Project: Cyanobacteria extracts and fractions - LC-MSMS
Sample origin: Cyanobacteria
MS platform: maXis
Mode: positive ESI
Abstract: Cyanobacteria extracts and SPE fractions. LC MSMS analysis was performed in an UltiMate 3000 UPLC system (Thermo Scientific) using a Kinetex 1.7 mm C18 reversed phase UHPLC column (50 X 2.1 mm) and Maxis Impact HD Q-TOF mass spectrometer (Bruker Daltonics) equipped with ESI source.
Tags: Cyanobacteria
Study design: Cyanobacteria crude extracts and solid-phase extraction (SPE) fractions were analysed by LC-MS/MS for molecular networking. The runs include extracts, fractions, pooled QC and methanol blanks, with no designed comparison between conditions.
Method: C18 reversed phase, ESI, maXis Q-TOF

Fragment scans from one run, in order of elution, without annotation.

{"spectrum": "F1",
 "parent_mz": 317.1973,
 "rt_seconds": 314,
 "ms2": [[84.9252, 30], [102.9389, 5], [105.0384, 3], [119.0554, 5], [131.0586, 4], [134.9508, 3], [145.0750, 3], [147.0895, 3], [162.9498, 100], [169.0766, 3], [180.9622, 69], [198.9742, 21], [240.9722, 8], [317.1989, 25]]}

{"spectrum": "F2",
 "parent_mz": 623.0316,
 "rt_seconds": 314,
 "ms2": [[331.9431, 6], [351.9499, 5], [393.9633, 17], [413.9704, 10], [415.9655, 9], [455.9822, 13], [457.9792, 6], [475.9893, 16], [477.9848, 26], [540.0038, 70], [541.0042, 7], [558.0159, 24], [623.0322, 100]]}

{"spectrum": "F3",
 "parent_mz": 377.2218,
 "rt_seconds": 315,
 "ms2": [[78.9855, 7], [95.0527, 7], [105.0386, 7], [133.0697, 11], [148.9995, 9], [184.9723, 7], [197.9746, 12], [239.0179, 9], [287.1220, 9], [333.1637, 12], [339.1793, 24], [351.1753, 24], [369.1883, 18], [377.2206, 100]]}

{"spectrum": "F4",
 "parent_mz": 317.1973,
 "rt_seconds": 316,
 "ms2": [[84.9261, 24], [95.0529, 3], [102.9396, 3], [105.0396, 5], [119.0564, 4], [133.0741, 5], [143.0598, 3], [162.9502, 100], [163.9530, 4], [180.9629, 66], [198.9741, 16], [240.9705, 6], [298.2610, 3], [317.1971, 42]]}

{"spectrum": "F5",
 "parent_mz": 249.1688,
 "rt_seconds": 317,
 "ms2": [[79.0176, 56], [91.0201, 46], [93.0367, 100], [95.0528, 25], [105.0389, 71], [107.0549, 48], [119.0568, 25], [121.0720, 91], [131.0590, 20], [135.0896, 56], [145.0759, 30], [147.0914, 20], [158.9831, 21], [249.1689, 28]]}

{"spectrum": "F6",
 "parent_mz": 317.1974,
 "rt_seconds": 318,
 "ms2": [[84.9253, 41], [93.0376, 5], [105.0407, 9], [107.0544, 7], [131.0573, 5], [162.9502, 100], [180.9628, 65], [198.9737, 19], [223.0831, 7], [240.9709, 9], [241.0951, 13], [259.1060, 8], [315.1787, 6], [317.1967, 55]]}

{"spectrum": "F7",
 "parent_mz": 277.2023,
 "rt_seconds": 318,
 "ms2": [[79.0193, 45], [81.0353, 21], [91.0212, 45], [93.0369, 100], [95.0529, 17], [105.0389, 40], [107.0550, 41], [119.0566, 32], [121.0728, 26], [133.0743, 26], [135.0899, 27], [147.0914, 26], [161.1090, 20], [277.2029, 29]]}

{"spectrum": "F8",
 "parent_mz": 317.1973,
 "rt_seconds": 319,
 "ms2": [[84.9260, 43], [105.0395, 15], [117.0396, 8], [119.0572, 16], [131.0587, 11], [145.0763, 11], [149.0706, 13], [162.9497, 95], [180.9623, 100], [198.9747, 22], [240.9724, 9], [259.1043, 9], [261.1590, 8], [317.1958, 47]]}

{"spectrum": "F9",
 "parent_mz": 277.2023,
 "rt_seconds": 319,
 "ms2": [[79.0196, 39], [81.0351, 19], [91.0210, 26], [93.0370, 100], [95.0537, 20], [105.0391, 47], [107.0552, 48], [119.0562, 42], [131.0579, 26], [133.0743, 28], [135.0894, 18], [147.0924, 17], [161.1097, 19], [277.2013, 30]]}

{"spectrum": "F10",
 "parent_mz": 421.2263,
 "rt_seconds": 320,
 "ms2": [[120.9362, 2], [141.0636, 2], [146.9565, 40], [164.9693, 2], [203.0254, 10], [221.0371, 25], [222.0414, 2], [321.1323, 61], [322.1372, 9], [337.1979, 3], [343.2101, 2], [351.1742, 2], [403.2166, 2], [421.2262, 100]]}

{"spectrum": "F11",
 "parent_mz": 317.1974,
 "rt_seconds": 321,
 "ms2": [[84.9255, 40], [91.0216, 11], [105.0400, 8], [123.0520, 7], [129.0404, 7], [131.0579, 11], [133.0736, 7], [145.0748, 9], [149.0711, 7], [162.9503, 100], [180.9624, 74], [198.9756, 17], [240.9707, 10], [317.1974, 19]]}

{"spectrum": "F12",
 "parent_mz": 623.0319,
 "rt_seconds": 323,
 "ms2": [[207.0793, 6], [331.9429, 9], [350.2572, 16], [351.9501, 6], [393.9637, 16], [413.9707, 10], [415.9672, 10], [455.9835, 15], [475.9894, 16], [477.9864, 28], [540.0034, 78], [541.0059, 10], [558.0139, 25], [623.0323, 100]]}

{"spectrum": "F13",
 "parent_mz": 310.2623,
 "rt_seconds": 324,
 "ms2": [[74.8955, 14], [83.0524, 28], [93.0366, 20], [109.0689, 16], [121.0731, 29], [136.9485, 36], [152.9209, 97], [154.9170, 42], [154.9628, 25], [170.9333, 100], [172.9298, 24], [188.9446, 44], [190.9435, 25], [282.2668, 16]]}

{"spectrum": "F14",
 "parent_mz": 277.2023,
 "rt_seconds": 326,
 "ms2": [[79.0194, 41], [80.9981, 37], [81.0351, 61], [91.0215, 39], [93.0370, 69], [95.0165, 48], [95.0519, 22], [105.0396, 34], [107.0546, 42], [119.0573, 34], [133.0760, 30], [147.0915, 27], [148.9977, 24], [277.2025, 100]]}

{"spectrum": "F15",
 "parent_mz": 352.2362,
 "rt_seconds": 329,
 "ms2": [[69.0339, 4], [105.0388, 6], [107.0540, 4], [135.0892, 5], [136.9485, 8], [147.0912, 4], [154.9623, 9], [167.9681, 8], [180.0721, 5], [217.1740, 4], [310.3020, 12], [333.1673, 6], [350.2631, 5], [352.2359, 100]]}

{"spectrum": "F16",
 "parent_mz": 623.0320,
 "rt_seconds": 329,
 "ms2": [[289.9297, 4], [331.9433, 10], [351.9510, 6], [393.9637, 17], [413.9709, 10], [415.9673, 11], [455.9818, 15], [475.9905, 15], [477.9850, 28], [478.9858, 4], [540.0035, 75], [541.0074, 8], [558.0150, 26], [623.0322, 100]]}

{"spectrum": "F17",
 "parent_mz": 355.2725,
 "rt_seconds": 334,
 "ms2": [[97.0675, 1], [98.9446, 1], [105.0382, 3], [125.0697, 1], [130.9718, 1], [152.9612, 1], [176.9649, 1], [179.0531, 1], [188.0244, 1], [197.9190, 1], [339.2100, 2], [353.2555, 9], [355.2723, 100]]}

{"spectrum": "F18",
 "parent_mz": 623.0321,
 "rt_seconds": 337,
 "ms2": [[177.0652, 4], [289.9293, 5], [331.9440, 9], [351.9500, 6], [393.9636, 16], [413.9705, 12], [415.9663, 11], [455.9834, 16], [475.9903, 16], [477.9864, 35], [540.0029, 78], [541.0074, 7], [558.0146, 30], [623.0320, 100]]}

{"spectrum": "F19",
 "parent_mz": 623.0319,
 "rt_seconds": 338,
 "ms2": [[289.9294, 5], [331.9440, 8], [351.9502, 5], [393.9626, 16], [413.9709, 12], [415.9650, 11], [455.9831, 13], [457.9773, 5], [475.9887, 16], [477.9846, 32], [540.0042, 71], [541.0044, 10], [558.0157, 25], [623.0321, 100]]}

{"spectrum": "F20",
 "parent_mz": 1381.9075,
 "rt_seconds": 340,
 "ms2": [[223.1520, 1], [495.3266, 1], [677.4260, 2], [678.4348, 1], [694.3638, 2], [699.4357, 1], [699.9481, 1], [700.4435, 1], [710.3463, 1], [727.4656, 1], [728.4754, 1], [1379.8901, 1], [1381.9054, 100]]}

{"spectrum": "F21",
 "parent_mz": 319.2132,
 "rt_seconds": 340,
 "ms2": [[84.9256, 37], [91.0213, 4], [102.9408, 4], [121.0734, 3], [157.0763, 3], [161.0712, 3], [162.9503, 100], [163.9530, 5], [164.9473, 5], [180.9621, 85], [182.9590, 3], [198.9746, 21], [240.9698, 11], [319.2144, 7]]}

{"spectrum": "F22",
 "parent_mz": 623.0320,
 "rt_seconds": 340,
 "ms2": [[177.0662, 5], [289.9305, 6], [331.9450, 10], [351.9510, 7], [393.9630, 19], [413.9730, 10], [415.9646, 10], [455.9815, 18], [475.9911, 19], [477.9852, 32], [540.0034, 85], [541.0061, 8], [558.0144, 26], [623.0308, 100]]}

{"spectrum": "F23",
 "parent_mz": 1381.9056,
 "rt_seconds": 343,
 "ms2": [[677.4251, 2], [678.4315, 1], [699.4355, 5], [699.9355, 4], [700.4373, 2], [700.9424, 1], [727.4635, 2], [728.4675, 1], [1378.8949, 1], [1379.4038, 1], [1379.8989, 1], [1381.9061, 100]]}

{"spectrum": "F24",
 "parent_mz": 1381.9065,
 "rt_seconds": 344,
 "ms2": [[223.1513, 1], [495.3249, 1], [677.4271, 3], [678.4333, 1], [699.4344, 5], [699.9383, 4], [700.4361, 2], [700.9390, 1], [727.4646, 2], [728.4747, 1], [1378.8910, 1], [1379.3959, 1], [1379.8904, 1], [1381.9060, 100]]}

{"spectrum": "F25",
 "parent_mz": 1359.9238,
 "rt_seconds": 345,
 "ms2": [[223.1513, 100], [263.1858, 57], [267.2175, 22], [269.1238, 49], [333.1947, 28], [373.2291, 26], [555.3663, 24], [569.3826, 27], [587.3940, 54], [588.3983, 21], [605.4035, 30], [619.4210, 44], [637.4312, 31], [705.4823, 26]]}

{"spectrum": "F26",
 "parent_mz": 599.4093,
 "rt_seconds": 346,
 "ms2": [[109.0709, 73], [119.0574, 13], [121.0725, 11], [135.0536, 21], [145.0757, 13], [147.0551, 33], [159.0566, 12], [167.0837, 17], [173.1096, 12], [207.0968, 11], [209.1134, 11], [233.1354, 19], [596.3845, 100], [597.3894, 29]]}

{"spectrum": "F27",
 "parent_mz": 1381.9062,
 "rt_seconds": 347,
 "ms2": [[183.1149, 1], [223.1521, 2], [263.1841, 1], [495.3277, 1], [596.4000, 1], [692.4252, 1], [692.9293, 1], [699.4400, 1], [699.9327, 1], [709.4463, 1], [1379.8871, 1], [1381.9054, 100]]}

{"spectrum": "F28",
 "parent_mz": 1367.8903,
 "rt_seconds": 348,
 "ms2": [[223.1520, 2], [263.1853, 1], [692.4248, 2], [692.9312, 1], [693.4265, 1], [694.3661, 1], [695.4334, 1], [1363.8885, 1], [1364.8905, 1], [1365.8906, 2], [1367.8911, 100]]}

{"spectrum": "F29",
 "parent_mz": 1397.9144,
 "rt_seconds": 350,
 "ms2": [[155.0461, 13], [223.1524, 4], [241.0912, 5], [263.1859, 2], [327.1327, 3], [345.1441, 2], [692.4265, 4], [692.9374, 2], [722.4541, 8], [722.9578, 8], [723.4641, 2], [1394.8739, 3], [1395.8860, 35], [1397.9125, 100]]}

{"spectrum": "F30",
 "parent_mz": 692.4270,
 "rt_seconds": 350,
 "ms2": [[183.1169, 17], [223.1514, 31], [263.1852, 10], [337.1581, 11], [351.1745, 15], [356.1929, 16], [356.6964, 9], [369.1860, 13], [377.1936, 11], [383.1299, 34], [395.2053, 11], [461.2513, 9], [675.3787, 17], [692.4271, 100]]}

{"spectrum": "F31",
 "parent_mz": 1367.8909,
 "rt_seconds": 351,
 "ms2": [[223.1512, 1], [263.1858, 1], [692.4268, 3], [692.9310, 3], [693.4276, 1], [695.4379, 1], [1364.8898, 1], [1365.3829, 1], [1365.8799, 1], [1367.8899, 100]]}

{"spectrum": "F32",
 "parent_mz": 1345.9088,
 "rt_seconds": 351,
 "ms2": [[223.1514, 100], [263.1859, 41], [269.1239, 35], [333.1964, 24], [351.2799, 19], [391.2401, 20], [555.3674, 22], [569.3830, 18], [587.3935, 49], [605.4044, 43], [619.4194, 20], [623.4138, 23], [637.4304, 30], [655.4410, 42]]}

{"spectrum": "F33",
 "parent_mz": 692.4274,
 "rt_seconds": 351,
 "ms2": [[147.0915, 8], [183.1160, 15], [223.1515, 16], [351.1730, 10], [356.1956, 7], [369.1852, 12], [377.1919, 9], [383.1273, 14], [397.1475, 8], [550.3039, 9], [550.8045, 8], [675.3778, 8], [683.4210, 7], [692.4267, 100]]}

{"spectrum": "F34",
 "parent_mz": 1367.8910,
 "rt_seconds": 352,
 "ms2": [[223.1523, 1], [692.4293, 2], [692.9314, 2], [693.4316, 1], [1365.3789, 1], [1365.8744, 2], [1367.8901, 100]]}

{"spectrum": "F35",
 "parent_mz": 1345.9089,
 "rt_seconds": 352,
 "ms2": [[223.1514, 100], [255.1078, 24], [263.1858, 66], [319.2522, 25], [333.1964, 34], [351.2797, 32], [391.2404, 31], [555.3667, 32], [569.3810, 24], [573.3776, 24], [587.3942, 54], [605.4055, 43], [619.4205, 28], [623.4169, 37]]}

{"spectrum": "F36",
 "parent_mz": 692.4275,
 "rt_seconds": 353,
 "ms2": [[107.0546, 10], [121.0722, 10], [147.0925, 12], [183.1172, 32], [207.0805, 10], [223.1514, 27], [263.1850, 16], [283.1366, 13], [349.1859, 12], [351.1757, 13], [369.1892, 16], [395.2047, 10], [397.1451, 12], [692.4248, 100]]}

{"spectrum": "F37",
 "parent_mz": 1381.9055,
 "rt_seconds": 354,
 "ms2": [[223.1504, 1], [495.3261, 1], [695.4370, 1], [699.4365, 1], [699.9369, 1], [700.4363, 1], [709.4523, 1], [1379.8923, 1], [1381.9064, 100]]}

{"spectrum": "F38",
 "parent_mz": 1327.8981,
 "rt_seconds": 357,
 "ms2": [[223.1513, 100], [251.1121, 26], [263.1860, 60], [269.1241, 61], [333.1960, 30], [373.2297, 25], [391.2411, 24], [555.3672, 33], [587.3941, 55], [605.4050, 42], [619.4204, 27], [637.4319, 33], [655.4424, 62], [656.4465, 25]]}

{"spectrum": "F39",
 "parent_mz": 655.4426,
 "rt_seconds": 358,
 "ms2": [[97.0330, 15], [107.0552, 16], [123.0518, 19], [147.0917, 18], [155.0824, 22], [161.1090, 19], [183.1165, 42], [193.0653, 15], [223.1516, 100], [251.1122, 18], [263.1848, 30], [269.1243, 16], [341.2565, 73], [653.4240, 26]]}

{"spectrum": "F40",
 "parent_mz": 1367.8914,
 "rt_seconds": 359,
 "ms2": [[183.1163, 1], [223.1514, 2], [263.1844, 1], [588.4003, 1], [692.4280, 5], [692.9285, 4], [693.4291, 2], [693.9315, 1], [695.4415, 1], [699.4322, 2], [699.9371, 1], [1364.8915, 1], [1365.8864, 2], [1367.8909, 100]]}

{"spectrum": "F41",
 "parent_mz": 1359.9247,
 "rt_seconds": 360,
 "ms2": [[223.1513, 100], [263.1858, 79], [269.1242, 26], [307.2143, 30], [333.1954, 25], [373.2652, 24], [405.2566, 40], [537.3543, 24], [555.3672, 26], [569.3816, 38], [587.3942, 56], [605.4039, 37], [619.4211, 47], [637.4315, 38]]}

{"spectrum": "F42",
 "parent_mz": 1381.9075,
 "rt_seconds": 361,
 "ms2": [[223.1508, 1], [495.3272, 1], [695.4381, 1], [699.4351, 1], [699.9333, 1], [709.4498, 1], [1379.8950, 2], [1381.9065, 100]]}

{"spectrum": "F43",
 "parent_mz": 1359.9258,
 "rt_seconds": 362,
 "ms2": [[183.1168, 25], [223.1513, 100], [263.1860, 83], [267.2176, 23], [269.1237, 28], [307.2155, 23], [373.2648, 24], [405.2572, 30], [555.3658, 26], [569.3805, 26], [587.3934, 49], [605.4050, 27], [619.4220, 35], [637.4319, 35]]}

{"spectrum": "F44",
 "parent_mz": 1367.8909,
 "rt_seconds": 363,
 "ms2": [[677.4260, 1], [692.4296, 2], [692.9288, 1], [693.4316, 1], [695.4400, 1], [1363.8960, 10], [1364.8997, 19], [1365.3914, 1], [1365.9004, 9], [1367.8916, 100]]}

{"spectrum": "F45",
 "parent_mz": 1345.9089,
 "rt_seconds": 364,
 "ms2": [[223.1513, 100], [263.1857, 71], [267.2182, 27], [269.1240, 47], [333.1953, 27], [391.2414, 25], [555.3671, 37], [573.3770, 27], [587.3942, 54], [605.4051, 54], [619.4203, 27], [637.4327, 39], [655.4430, 38], [673.4549, 29]]}

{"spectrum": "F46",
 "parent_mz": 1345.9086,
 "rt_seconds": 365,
 "ms2": [[223.1517, 100], [263.1855, 59], [267.2174, 24], [269.1242, 41], [333.1957, 24], [373.2285, 25], [391.2413, 25], [555.3666, 35], [573.3768, 25], [587.3934, 49], [605.4057, 47], [637.4321, 33], [655.4419, 40], [673.4525, 25]]}

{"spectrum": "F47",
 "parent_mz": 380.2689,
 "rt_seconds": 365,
 "ms2": [[81.0341, 6], [98.0291, 12], [107.0571, 5], [119.0571, 6], [145.0754, 4], [157.0766, 4], [159.0915, 7], [173.1072, 4], [235.2208, 3], [251.1673, 3], [312.2697, 3], [378.2878, 19], [380.2677, 100]]}

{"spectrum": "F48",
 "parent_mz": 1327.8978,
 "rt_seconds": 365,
 "ms2": [[223.1513, 100], [263.1860, 50], [269.1246, 37], [333.1958, 26], [373.2295, 21], [391.2399, 29], [468.9472, 26], [555.3646, 28], [569.3818, 18], [587.3945, 43], [605.4040, 34], [619.4229, 18], [637.4303, 26], [655.4434, 35]]}

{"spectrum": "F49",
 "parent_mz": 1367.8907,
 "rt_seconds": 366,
 "ms2": [[223.1530, 1], [692.4286, 1], [692.9308, 2], [693.4313, 1], [695.4379, 1], [1363.8945, 1], [1364.8990, 2], [1365.8942, 2], [1367.8907, 100]]}

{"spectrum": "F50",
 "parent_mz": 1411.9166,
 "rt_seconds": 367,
 "ms2": [[263.1865, 2], [1407.9022, 2], [1408.9006, 4], [1409.9014, 92], [1411.9153, 100]]}

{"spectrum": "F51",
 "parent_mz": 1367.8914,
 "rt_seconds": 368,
 "ms2": [[223.1519, 2], [263.1849, 1], [495.3244, 1], [555.3674, 1], [587.3929, 1], [605.4054, 1], [692.4258, 2], [692.9324, 1], [693.4305, 1], [695.4396, 1], [1363.8970, 3], [1364.8989, 6], [1365.8970, 3], [1367.8901, 100]]}

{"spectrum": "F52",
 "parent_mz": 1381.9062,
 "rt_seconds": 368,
 "ms2": [[223.1520, 2], [263.1856, 1], [267.2172, 1], [351.2801, 1], [587.3930, 1], [605.4037, 1], [623.4174, 1], [695.4357, 1], [699.4342, 2], [699.9360, 1], [700.4413, 1], [1378.8892, 1], [1379.8911, 5], [1381.9065, 100]]}

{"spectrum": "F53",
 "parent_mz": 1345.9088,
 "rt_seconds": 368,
 "ms2": [[223.1511, 100], [224.1553, 20], [263.1861, 41], [269.1242, 35], [333.1957, 26], [373.2303, 18], [555.3665, 19], [569.3813, 18], [587.3935, 35], [588.3981, 21], [605.4053, 28], [619.4211, 23], [637.4311, 23], [655.4423, 24]]}

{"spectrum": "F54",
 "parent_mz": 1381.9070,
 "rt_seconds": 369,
 "ms2": [[223.1515, 2], [263.1861, 2], [319.2519, 1], [351.2803, 1], [587.3951, 1], [605.4038, 1], [623.4161, 1], [695.4371, 1], [699.4357, 3], [699.9374, 2], [700.4422, 1], [1379.3997, 1], [1379.8950, 2], [1381.9064, 100]]}

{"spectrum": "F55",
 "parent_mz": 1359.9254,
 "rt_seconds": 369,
 "ms2": [[223.1516, 100], [263.1859, 39], [267.2175, 19], [269.1242, 31], [333.1958, 20], [555.3667, 18], [569.3831, 25], [587.3935, 44], [588.3968, 16], [605.4050, 27], [619.4204, 34], [637.4310, 26], [655.4420, 15], [687.4696, 16]]}

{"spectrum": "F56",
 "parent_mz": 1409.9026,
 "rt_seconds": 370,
 "ms2": [[713.4332, 1], [713.9352, 1], [729.4664, 1], [1407.9071, 1], [1409.9022, 100]]}

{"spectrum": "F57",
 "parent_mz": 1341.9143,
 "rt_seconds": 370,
 "ms2": [[183.1165, 14], [223.1513, 100], [251.1128, 18], [263.1866, 37], [267.2176, 17], [269.1248, 27], [333.1956, 20], [555.3675, 16], [569.3843, 21], [587.3931, 34], [588.3970, 15], [605.4048, 20], [619.4202, 23], [637.4324, 19]]}

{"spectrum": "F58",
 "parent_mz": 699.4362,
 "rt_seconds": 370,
 "ms2": [[183.1172, 32], [223.1509, 54], [263.1859, 19], [282.1531, 13], [283.1386, 12], [351.1741, 17], [356.1922, 15], [369.1860, 18], [377.1935, 12], [383.1291, 15], [395.2033, 16], [397.1471, 15], [693.3889, 14], [699.4343, 100]]}

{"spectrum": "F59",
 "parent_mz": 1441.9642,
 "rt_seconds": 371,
 "ms2": [[513.3349, 1], [727.4642, 3], [728.4651, 1], [729.4706, 1], [737.4847, 3], [738.4880, 1], [1381.9094, 1], [1437.8982, 1], [1438.9015, 3], [1439.9038, 2], [1441.9647, 100]]}

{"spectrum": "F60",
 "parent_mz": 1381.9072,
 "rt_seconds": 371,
 "ms2": [[223.1519, 4], [263.1861, 3], [267.2167, 1], [319.2541, 1], [351.2808, 1], [555.3662, 1], [573.3798, 1], [587.3964, 1], [605.4054, 1], [623.4159, 1], [699.4385, 1], [699.9390, 1], [1379.8916, 2], [1381.9065, 100]]}

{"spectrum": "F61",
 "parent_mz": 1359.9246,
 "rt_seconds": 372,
 "ms2": [[183.1166, 21], [223.1514, 100], [263.1858, 49], [267.2178, 23], [269.1241, 31], [333.1956, 27], [373.2289, 23], [555.3657, 19], [569.3842, 25], [587.3942, 46], [605.4054, 31], [619.4207, 34], [637.4318, 27], [687.4680, 22]]}

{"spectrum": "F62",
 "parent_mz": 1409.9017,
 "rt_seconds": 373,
 "ms2": [[183.1170, 1], [223.1513, 1], [263.1844, 1], [267.2180, 1], [729.4664, 1], [729.9661, 1], [730.4676, 1], [751.4655, 1], [1125.6671, 1], [1407.8917, 2], [1409.9014, 100]]}

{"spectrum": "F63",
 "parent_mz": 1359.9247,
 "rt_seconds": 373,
 "ms2": [[183.1163, 26], [223.1513, 100], [263.1859, 53], [267.2169, 25], [269.1244, 38], [333.1956, 32], [373.2300, 31], [555.3668, 24], [569.3823, 28], [587.3936, 53], [605.4039, 35], [619.4207, 41], [637.4321, 38], [687.4701, 24]]}

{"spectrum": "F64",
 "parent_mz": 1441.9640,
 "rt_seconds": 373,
 "ms2": [[377.1546, 4], [413.2129, 4], [651.3813, 9], [693.3918, 9], [727.4621, 5], [735.4038, 5], [753.4146, 5], [1381.9038, 9], [1382.9142, 8], [1383.9102, 4], [1437.8903, 8], [1438.9042, 16], [1439.9045, 12], [1441.9624, 100]]}

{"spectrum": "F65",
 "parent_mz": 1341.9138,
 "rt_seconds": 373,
 "ms2": [[183.1166, 23], [223.1514, 100], [263.1859, 48], [267.2169, 25], [269.1241, 35], [333.1954, 27], [373.2293, 25], [391.2411, 17], [555.3671, 20], [569.3819, 21], [587.3946, 43], [605.4054, 24], [619.4219, 30], [637.4327, 22]]}

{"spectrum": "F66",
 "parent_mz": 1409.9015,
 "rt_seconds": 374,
 "ms2": [[223.1517, 1], [263.1866, 1], [373.2675, 1], [695.4353, 1], [713.4290, 1], [713.9358, 1], [737.4445, 1], [1407.8958, 1], [1409.9023, 100]]}

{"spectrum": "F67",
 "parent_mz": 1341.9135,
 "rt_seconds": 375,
 "ms2": [[183.1162, 27], [223.1512, 100], [251.1122, 18], [263.1854, 48], [267.2164, 20], [269.1248, 32], [333.1952, 22], [373.2284, 24], [555.3665, 18], [569.3820, 19], [587.3939, 43], [605.4031, 23], [619.4207, 29], [637.4309, 25]]}

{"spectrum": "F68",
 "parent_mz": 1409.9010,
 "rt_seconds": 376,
 "ms2": [[123.0523, 2], [155.0818, 2], [183.1160, 4], [223.1515, 7], [263.1852, 6], [267.2183, 3], [307.2151, 2], [645.4389, 2], [706.4447, 6], [706.9442, 3], [720.4408, 5], [720.9445, 5], [1407.9086, 3], [1409.9010, 100]]}

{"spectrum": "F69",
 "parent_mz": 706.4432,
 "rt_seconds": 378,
 "ms2": [[155.0818, 7], [183.1169, 18], [223.1520, 20], [256.1360, 7], [282.1529, 15], [290.1694, 9], [337.1602, 9], [351.1758, 6], [363.2018, 11], [369.1862, 8], [397.1466, 22], [479.2653, 11], [564.3218, 8], [706.4431, 100]]}

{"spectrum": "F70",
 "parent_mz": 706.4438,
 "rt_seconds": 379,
 "ms2": [[99.0490, 16], [123.0519, 15], [147.0915, 16], [155.0819, 16], [161.1074, 16], [183.1169, 52], [223.1509, 41], [263.1879, 17], [397.1462, 18], [401.1048, 14], [702.9436, 100], [703.4468, 88], [703.9486, 27], [706.4424, 62]]}

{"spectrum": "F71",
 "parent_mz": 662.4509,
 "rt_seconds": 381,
 "ms2": [[97.0328, 20], [123.0521, 25], [129.0273, 19], [129.0633, 19], [147.0914, 24], [155.0832, 20], [161.1094, 19], [165.1051, 16], [183.1166, 51], [223.1513, 100], [224.1545, 18], [251.1123, 27], [263.1852, 35], [269.1244, 17]]}

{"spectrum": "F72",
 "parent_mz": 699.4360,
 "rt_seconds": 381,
 "ms2": [[183.1169, 20], [223.1515, 9], [282.1532, 9], [337.1594, 10], [356.1945, 12], [369.1860, 10], [383.1302, 21], [397.1466, 12], [427.2318, 8], [557.3145, 11], [557.8151, 8], [675.3804, 10], [693.3904, 12], [699.4364, 100]]}

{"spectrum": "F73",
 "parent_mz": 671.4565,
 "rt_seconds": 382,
 "ms2": [[97.0329, 19], [107.0551, 18], [123.0524, 23], [129.0274, 20], [147.0915, 20], [155.0822, 25], [161.1091, 19], [183.1164, 44], [193.0655, 19], [223.1518, 100], [251.1129, 25], [263.1856, 42], [267.2173, 19], [269.1247, 19]]}

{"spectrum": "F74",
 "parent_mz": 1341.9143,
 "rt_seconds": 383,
 "ms2": [[223.1514, 100], [251.1119, 16], [263.1857, 51], [267.2176, 17], [269.1244, 31], [333.1958, 24], [373.2289, 17], [555.3677, 18], [569.3841, 22], [587.3942, 43], [588.3970, 15], [605.4054, 22], [619.4194, 33], [637.4321, 21]]}

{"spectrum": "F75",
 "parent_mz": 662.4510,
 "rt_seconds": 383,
 "ms2": [[95.0526, 16], [123.0516, 18], [129.0268, 17], [131.0582, 14], [135.0897, 16], [145.0764, 14], [147.0910, 20], [155.0827, 23], [183.1160, 29], [223.1518, 100], [224.1549, 15], [251.1126, 21], [263.1863, 29], [269.1227, 14]]}

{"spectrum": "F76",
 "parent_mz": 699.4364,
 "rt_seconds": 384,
 "ms2": [[155.0826, 8], [183.1166, 18], [223.1515, 24], [282.1545, 11], [337.1584, 13], [356.1939, 10], [369.1854, 11], [383.1299, 21], [395.2013, 9], [397.1439, 11], [427.2301, 9], [557.3156, 11], [693.3920, 15], [699.4348, 100]]}

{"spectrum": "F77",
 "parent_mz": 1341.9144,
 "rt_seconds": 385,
 "ms2": [[223.1514, 100], [251.1121, 17], [263.1859, 46], [267.2176, 18], [269.1245, 32], [333.1966, 21], [373.2292, 19], [555.3666, 19], [569.3835, 23], [587.3935, 37], [588.3973, 15], [605.4050, 21], [619.4212, 30], [637.4308, 19]]}

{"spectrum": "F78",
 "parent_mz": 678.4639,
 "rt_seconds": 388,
 "ms2": [[107.0549, 14], [123.0520, 18], [129.0273, 25], [135.0899, 13], [147.0914, 16], [155.0822, 18], [161.1087, 15], [165.1038, 12], [183.1167, 60], [191.1226, 12], [223.1514, 100], [224.1543, 19], [251.1113, 18], [263.1855, 29]]}

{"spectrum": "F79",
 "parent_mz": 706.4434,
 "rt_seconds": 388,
 "ms2": [[155.0833, 10], [183.1160, 48], [223.1513, 19], [256.1358, 13], [282.1525, 19], [290.1688, 11], [337.1577, 15], [369.1856, 11], [395.2047, 14], [397.1470, 21], [703.4395, 22], [703.9424, 16], [704.4403, 11], [706.4446, 100]]}

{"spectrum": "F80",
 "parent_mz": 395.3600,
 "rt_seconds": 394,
 "ms2": [[81.0353, 30], [95.0549, 32], [105.0396, 27], [107.0546, 23], [123.0888, 26], [131.0577, 42], [133.0735, 60], [145.0748, 96], [147.0915, 50], [157.0763, 30], [159.0925, 100], [199.1284, 26], [213.1442, 25], [395.3593, 70]]}

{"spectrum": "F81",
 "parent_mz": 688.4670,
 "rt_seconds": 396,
 "ms2": [[107.0546, 20], [123.0523, 40], [129.0277, 37], [147.0914, 26], [149.1074, 34], [155.0819, 34], [159.0923, 25], [181.0990, 24], [183.1165, 50], [191.1223, 28], [223.1514, 100], [263.1844, 66], [267.2172, 45], [373.2666, 24]]}

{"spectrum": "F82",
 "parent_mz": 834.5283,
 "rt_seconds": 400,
 "ms2": [[101.0284, 59], [123.0523, 30], [155.0823, 48], [183.1167, 83], [223.1514, 100], [249.1691, 89], [359.2492, 33], [563.3718, 46], [581.3832, 37], [595.3992, 31], [613.4103, 58], [631.4213, 71], [632.4247, 29], [681.4594, 47]]}

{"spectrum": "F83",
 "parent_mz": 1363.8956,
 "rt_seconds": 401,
 "ms2": [[223.1510, 2], [249.1684, 1], [263.1853, 1], [267.2172, 1], [495.3245, 1], [587.3950, 1], [619.4184, 1], [690.4326, 1], [690.9331, 1], [691.4415, 1], [695.4373, 1], [1079.6581, 1], [1363.8954, 100]]}

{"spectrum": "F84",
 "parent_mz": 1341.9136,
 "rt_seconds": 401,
 "ms2": [[223.1512, 100], [251.1123, 32], [263.1856, 93], [267.2166, 32], [269.1241, 54], [555.3670, 32], [569.3832, 38], [587.3933, 61], [601.4102, 30], [605.4047, 47], [619.4210, 38], [637.4318, 41], [655.4421, 39], [669.4586, 32]]}

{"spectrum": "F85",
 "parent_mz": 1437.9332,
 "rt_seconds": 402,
 "ms2": [[495.3276, 1], [709.4493, 1], [751.4568, 1], [1365.9003, 1], [1437.9335, 100]]}

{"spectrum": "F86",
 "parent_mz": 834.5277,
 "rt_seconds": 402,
 "ms2": [[101.0281, 70], [155.0820, 40], [161.0573, 27], [183.1165, 69], [223.1515, 100], [249.1690, 75], [359.2490, 34], [563.3723, 43], [581.3838, 34], [595.4008, 33], [613.4106, 51], [631.4201, 64], [663.4467, 25], [681.4597, 42]]}

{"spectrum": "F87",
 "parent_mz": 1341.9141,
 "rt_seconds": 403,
 "ms2": [[223.1512, 100], [251.1121, 33], [263.1859, 91], [267.2173, 35], [269.1244, 52], [373.2649, 28], [555.3669, 34], [569.3830, 35], [587.3929, 54], [601.4096, 27], [605.4044, 40], [619.4210, 32], [637.4318, 33], [655.4415, 34]]}

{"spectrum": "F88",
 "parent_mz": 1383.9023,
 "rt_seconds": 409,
 "ms2": [[223.1515, 38], [263.1859, 31], [267.2173, 14], [577.3881, 15], [595.3995, 16], [609.4154, 16], [627.4257, 27], [645.4376, 22], [659.4535, 14], [677.4643, 21], [695.4752, 25], [1371.9398, 20], [1381.9073, 13], [1383.9030, 100]]}

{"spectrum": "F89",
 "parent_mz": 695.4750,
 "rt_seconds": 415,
 "ms2": [[107.0553, 34], [123.0515, 54], [145.0750, 31], [149.1076, 34], [155.0820, 50], [159.0920, 35], [161.1088, 30], [183.1165, 80], [191.1221, 36], [223.1515, 100], [263.1861, 82], [267.2178, 67], [289.2027, 31], [307.2135, 34]]}

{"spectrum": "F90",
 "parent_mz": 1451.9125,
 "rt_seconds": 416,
 "ms2": [[223.1507, 1], [723.4266, 1], [1395.9294, 1], [1449.8835, 1], [1451.9120, 100]]}

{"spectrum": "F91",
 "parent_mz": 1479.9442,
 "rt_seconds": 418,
 "ms2": [[223.1532, 1], [263.1873, 1], [267.2162, 1], [751.4619, 1], [1195.7142, 1], [1411.9375, 4], [1412.9397, 3], [1413.9359, 1], [1414.9463, 1], [1423.9071, 1], [1424.9399, 1], [1476.8995, 1], [1477.9270, 1], [1479.9432, 100]]}
